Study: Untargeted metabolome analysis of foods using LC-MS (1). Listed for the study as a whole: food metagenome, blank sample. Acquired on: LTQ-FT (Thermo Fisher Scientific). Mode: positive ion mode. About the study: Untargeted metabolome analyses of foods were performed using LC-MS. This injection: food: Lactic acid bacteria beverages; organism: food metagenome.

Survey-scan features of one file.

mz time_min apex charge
657.308 33.11 6.5e4 1
554.730 33.11 5.5e4 -
652.328 33.11 5.4e4 1
642.825 33.18 4.2e4 -
436.728 33.18 1.7e4 -
409.186 33.25 5.1e4 -
967.411 33.25 2.1e4 -
724.343 33.32 6.9e4 -
837.371 33.32 3.1e4 -
613.788 33.32 3.0e4 -
947.927 33.32 2.9e4 -
547.215 33.32 2.5e4 -
595.372 33.32 2.4e4 -
561.192 33.32 2.0e4 -
673.216 33.32 1.9e4 -
518.461 33.32 1.5e4 -
613.694 33.32 1.2e4 -
795.440 33.32 1.1e4 -
252.806 33.39 5.7e4 -
474.911 33.39 5.5e4 3
728.359 33.39 3.1e4 -
677.342 33.39 2.8e4 -
545.256 33.39 2.2e4 -
728.765 33.39 1.3e4 -
613.687 33.39 1.3e4 -
695.748 33.45 4.1e4 -
696.148 33.45 2.6e4 -
385.091 33.45 1.3e4 -
663.538 33.52 4.2e4 -
962.236 33.52 2.1e4 -
488.250 33.52 1.9e4 -
692.309 33.52 1.1e4 -
703.866 33.60 7.1e4 2
562.824 33.60 7.0e4 -
663.339 33.60 5.0e4 -
663.737 33.60 3.5e4 -
663.137 33.60 2.6e4 -
596.824 33.60 1.6e4 -
325.210 33.60 5.1e3 -
490.239 33.67 4.0e4 -
473.704 33.67 3.7e4 -
631.325 33.67 2.9e4 -
420.893 33.67 2.7e4 3
501.759 33.74 5.8e4 -
1082.480 33.74 4.9e4 -
541.735 33.74 3.7e4 -
485.903 33.74 2.0e4 3
392.287 33.74 8.1e3 -
540.757 33.82 6.5e4 -
654.321 33.90 8.2e4 2
522.620 33.90 2.4e4 -
562.510 33.90 1.3e4 -
537.375 33.97 6.7e4 -
622.840 33.97 5.9e4 2
725.833 33.97 2.8e4 -
614.736 33.97 2.4e4 -
728.365 33.97 1.9e4 -
673.221 33.97 1.5e4 -
518.836 33.97 1.2e4 -
443.887 33.97 5.4e3 -
596.321 34.05 2.9e4 -
674.351 34.12 4.3e4 -
392.677 34.12 4.2e4 -
790.174 34.12 3.5e4 -
491.587 34.12 3.0e4 -
784.349 34.12 3.0e4 -
695.751 34.12 2.6e4 -
967.412 34.12 2.1e4 -
789.982 34.20 5.1e4 -
519.252 34.20 4.7e4 3
771.379 34.20 2.7e4 -
983.922 34.20 2.2e4 -
658.489 34.20 1.4e4 3
757.169 34.27 6.5e4 1
790.384 34.27 3.5e4 -
748.382 34.27 3.1e4 -
770.974 34.27 3.1e4 -
459.732 34.27 2.9e4 -
554.236 34.27 2.8e4 -
742.360 34.27 2.3e4 -
663.134 34.27 2.1e4 -
757.971 34.35 6.7e4 -
510.251 34.35 6.1e4 -
631.312 34.35 5.1e4 3
738.767 34.35 4.5e4 -
461.239 34.35 3.7e4 3
738.566 34.35 3.3e4 -
663.738 34.35 3.0e4 -
663.342 34.35 2.5e4 -
905.693 34.35 2.1e4 -
707.869 34.35 1.7e4 -
778.379 34.35 1.7e4 -
249.206 34.35 1.4e4 -
838.360 34.35 1.2e4 -
604.301 34.43 6.8e4 3
906.201 34.43 4.9e4 -
691.355 34.43 3.5e4 2
906.446 34.43 3.1e4 -
750.202 34.43 2.2e4 -
677.018 34.43 2.0e4 -
